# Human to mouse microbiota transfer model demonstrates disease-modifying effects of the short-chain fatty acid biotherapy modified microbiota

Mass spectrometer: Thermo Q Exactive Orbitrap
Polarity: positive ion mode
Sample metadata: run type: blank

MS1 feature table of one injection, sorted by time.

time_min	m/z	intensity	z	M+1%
27.17	175.1194	1.0e5	-	-
27.17	96.0446	9.7e4	-	-
27.19	212.1124	3.8e5	-	-
27.19	391.9606	3.1e5	-	-
27.19	396.9167	2.6e5	-	-
27.19	144.1022	1.6e5	-	-
27.19	168.1023	1.3e5	-	-
27.19	174.0015	1.0e5	-	-
27.21	154.0866	1.7e5	-	-
27.21	193.1592	1.3e5	-	-
27.21	141.1025	1.1e5	-	-
27.22	109.1013	2.1e5	-	-
27.22	152.1284	2.0e5	-	-
27.22	225.1494	1.7e5	-	-
27.22	100.0394	1.6e5	-	-
27.22	125.0963	1.3e5	-	-
27.22	111.0442	1.2e5	-	-
27.24	179.1073	4.3e5	-	-
27.24	242.1757	4.2e5	-	-
27.24	227.1393	2.5e5	-	-
27.24	114.0551	2.4e5	-	-
27.24	400.8876	1.7e5	-	-
27.25	240.1598	2.1e5	-	-
27.25	371.3280	1.8e5	-	-
27.25	284.2224	1.7e5	-	-
27.25	262.1438	1.6e5	-	-
27.27	188.1286	2.4e5	-	-
27.27	243.1705	1.9e5	-	-
27.28	428.8908	3.9e5	-	-
27.28	257.1498	2.7e5	-	-
27.28	191.1798	2.5e5	-	-
27.28	311.2327	1.9e5	-	-
27.28	139.1120	1.7e5	-	-
27.28	305.2521	1.6e5	-	-
27.30	276.1632	3.9e5	-	-
27.30	293.2236	2.4e5	-	-
27.30	237.1855	2.2e5	-	-
27.30	135.1018	2.2e5	-	-
27.30	157.0975	2.2e5	-	-
27.30	158.0816	2.2e5	-	-
27.30	219.1388	2.1e5	-	-
27.30	126.0917	1.7e5	-	-
27.31	340.1919	4.0e5	-	-
27.31	303.2080	3.0e5	-	-
27.31	445.9181	3.0e5	-	-
27.31	185.1288	2.1e5	-	-
27.31	240.1426	2.1e5	-	-
27.33	151.1119	2.9e5	-	-
27.33	130.9668	2.6e5	-	-
27.33	107.9670	1.6e5	-	-
27.34	158.1182	3.7e5	-	-
27.34	449.9137	3.5e5	-	-
27.34	111.1171	3.4e5	-	-
27.34	210.1496	3.3e5	-	-
27.34	152.1284	3.1e5	-	-
27.36	352.3059	4.0e5	-	-
27.36	297.1605	2.3e5	-	-
27.36	141.0912	2.1e5	-	-
27.36	198.1130	1.6e5	-	-
27.38	215.1651	3.1e5	-	-
27.39	219.1751	3.4e5	-	-
27.39	117.0701	3.0e5	-	-
27.39	181.1227	2.8e5	-	-
27.41	211.1701	3.8e5	-	-
27.42	339.2514	4.3e5	-	-
27.42	233.1905	4.3e5	-	-
27.42	145.0973	4.2e5	-	-
27.42	193.1593	3.9e5	-	-
27.42	196.1703	3.8e5	-	-
27.42	423.2491	3.6e5	-	-
27.42	127.0867	3.0e5	-	-
27.44	167.1072	4.4e5	-	-
27.44	198.1494	4.3e5	-	-
27.44	135.1171	4.1e5	-	-
27.44	222.1858	4.0e5	-	-
27.44	255.2074	4.0e5	-	-
27.44	262.1798	3.7e5	-	-
27.44	172.1166	3.5e5	-	-
27.45	394.3134	4.0e5	-	-
27.45	181.0977	4.0e5	-	-
27.45	212.1755	3.8e5	-	-
27.45	169.1225	3.3e5	-	-
27.47	173.1291	4.2e5	-	-
27.47	170.1540	3.2e5	-	-
27.47	209.1906	3.1e5	-	-
27.48	100.1091	4.2e5	-	-
27.48	268.1912	4.0e5	-	-
27.48	217.1590	3.5e5	-	-
27.48	195.1390	3.4e5	-	-
27.50	214.2174	4.2e5	-	-
27.50	144.1023	3.4e5	-	-
27.51	169.1341	4.2e5	-	-
27.51	299.2216	4.1e5	-	-
27.51	88.0758	4.0e5	-	-
27.51	223.1809	4.0e5	-	-
27.51	185.1289	3.6e5	-	-
27.53	85.1270	3.5e5	-	-
27.53	92.0422	3.2e5	-	-
27.56	191.1646	3.5e5	-	-
27.56	168.1135	2.5e5	-	-
27.57	199.1803	4.2e5	-	-
27.57	210.1603	3.9e5	-	-
27.57	279.0946	3.2e5	-	-
27.57	153.1027	2.8e5	-	-
27.59	160.0972	4.3e5	-	-
27.59	124.0396	3.6e5	-	-
27.61	241.1549	3.7e5	-	-
27.62	118.0654	3.5e5	-	-
27.64	193.1341	4.2e5	-	-
27.64	340.4338	4.1e5	-	-
27.64	406.2231	3.9e5	-	-
27.64	236.1646	3.5e5	-	-
27.64	158.1181	3.4e5	-	-
27.65	142.0866	4.0e5	-	-
27.65	317.1905	3.8e5	-	-
27.65	182.1543	3.6e5	-	-
27.65	243.1702	3.3e5	-	-
27.68	261.1103	4.1e5	-	-
27.68	404.2339	4.0e5	-	-
27.68	143.0399	3.5e5	-	-
27.70	145.0974	3.7e5	-	-
27.70	212.1751	3.3e5	-	-
27.71	703.5028	4.3e5	-	-
27.74	162.0764	1.9e5	-	-
27.76	212.1287	3.6e5	-	-
27.77	151.0969	2.8e5	-	-
27.77	151.1121	1.8e5	-	-
27.79	157.0977	2.7e5	-	-
27.79	185.1291	2.7e5	-	-
27.79	154.0865	1.9e5	-	-
27.81	193.0972	3.7e5	-	-
27.81	150.0917	3.6e5	-	-
27.81	274.1808	3.2e5	-	-
27.81	114.0552	2.4e5	-	-
27.81	327.2279	2.3e5	-	-
27.81	126.0552	2.1e5	-	-
27.82	152.0709	3.1e5	-	-
27.82	183.1133	2.0e5	-	-
27.85	158.0967	2.1e5	-	-
27.85	144.0658	1.8e5	-	-
27.87	188.1763	2.8e5	-	-
27.87	222.1856	1.7e5	-	-
27.88	169.0975	1.7e5	-	-
27.90	217.1590	4.1e5	-	-
27.90	149.0599	2.2e5	-	-
27.90	280.1623	2.2e5	-	-
27.90	191.1646	2.1e5	-	-
27.90	111.0442	1.8e5	-	-
27.90	136.0621	1.6e5	-	-
27.91	461.8563	2.6e5	-	-
27.91	212.0336	1.9e5	-	-
27.93	256.0599	2.3e5	-	-
27.93	211.1704	1.9e5	-	-
27.94	138.0917	2.0e5	-	-
27.94	151.0870	1.7e5	-	-
27.96	183.0806	3.0e5	-	-
27.96	139.0505	2.8e5	-	-
27.96	257.1502	2.6e5	-	-
27.96	136.0761	2.3e5	-	-
27.96	619.4787	2.3e5	-	-
27.96	158.1652	1.9e5	-	-
27.97	143.1182	2.4e5	-	-
27.97	469.3393	2.4e5	-	-
27.97	157.0975	2.1e5	-	-
27.97	259.1690	2.0e5	-	-
27.97	136.0220	1.9e5	-	-
27.97	245.1399	1.9e5	-	-
27.97	145.0973	1.8e5	-	-
27.99	243.1710	2.2e5	-	-
27.99	227.1950	2.2e5	-	-
27.99	326.2818	1.7e5	-	-
28.01	231.1242	2.8e5	-	-
28.01	128.1072	2.6e5	-	-
28.01	224.1860	2.5e5	-	-
28.01	276.1843	2.1e5	-	-
28.01	515.3499	1.9e5	-	-
28.02	332.2582	3.7e5	-	-
28.02	188.1287	2.1e5	-	-
28.02	179.1070	1.9e5	-	-
28.04	165.0662	4.4e5	-	-
28.04	195.1137	2.4e5	-	-
28.04	202.1811	1.5e5	-	-
28.05	172.1167	2.1e5	-	-
28.05	151.0968	1.9e5	-	-
28.07	141.1140	3.0e5	-	-
28.07	193.1339	2.7e5	-	-
28.07	182.1182	2.7e5	-	-
28.07	111.0555	2.5e5	-	-
28.08	318.8999	2.0e5	-	-
28.10	202.9220	3.5e5	-	-
28.11	103.9557	3.8e5	-	-
28.11	296.9184	2.7e5	-	-
28.11	159.1130	2.2e5	-	-
28.11	209.1550	1.9e5	-	-
28.13	340.7051	4.1e5	-	-
28.13	226.1805	2.9e5	-	-
28.13	132.9648	2.3e5	-	-
28.14	122.0602	4.2e5	-	-
28.14	370.2332	3.4e5	-	-
28.14	340.0997	3.3e5	-	-
